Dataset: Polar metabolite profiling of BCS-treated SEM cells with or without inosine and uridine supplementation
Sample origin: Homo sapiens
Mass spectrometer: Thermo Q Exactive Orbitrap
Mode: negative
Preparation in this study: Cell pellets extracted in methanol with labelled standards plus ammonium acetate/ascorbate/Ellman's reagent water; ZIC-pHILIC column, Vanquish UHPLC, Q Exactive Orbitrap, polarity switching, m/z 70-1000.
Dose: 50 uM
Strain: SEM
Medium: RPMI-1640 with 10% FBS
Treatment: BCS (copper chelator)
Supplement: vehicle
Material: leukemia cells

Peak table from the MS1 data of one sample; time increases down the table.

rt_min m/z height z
9.87 365.036 1.3e6 1
9.87 161.047 1.2e6 1
9.87 564.964 4.7e5 -
9.87 239.078 3.2e5 -
9.87 174.014 2.8e5 -
9.87 382.066 2.2e5 -
9.87 279.072 1.7e5 -
9.87 394.939 1.1e5 -
9.87 382.993 7.2e4 -
9.87 115.078 6.8e4 -
9.89 539.069 4.2e5 1
9.89 467.085 3.8e5 -
9.89 521.059 3.1e5 -
9.89 395.063 2.8e5 -
9.89 461.057 2.6e5 1
9.89 321.027 2.4e5 -
9.89 297.883 2.4e5 -
9.89 373.022 2.3e5 -
9.89 201.039 2.2e5 -
9.89 140.037 1.7e5 -
9.89 579.102 1.6e5 -
9.89 507.043 1.5e5 -
9.89 183.014 1.5e5 -
9.89 343.008 1.2e5 -
9.89 150.981 9.6e4 -
9.91 321.046 1.1e6 1
9.91 259.046 2.5e5 -
9.91 493.064 2.0e5 -
9.91 157.016 1.7e5 -
9.91 388.021 1.7e5 -
9.91 199.026 8.8e4 -
9.91 139.995 7.4e4 -
9.93 389.017 5.6e5 -
9.93 537.053 4.8e5 -
9.93 427.042 2.4e5 -
9.93 477.069 2.4e5 -
9.93 324.066 2.0e5 -
9.93 391.089 1.5e5 -
9.93 213.041 1.3e5 -
9.93 536.057 1.3e5 -
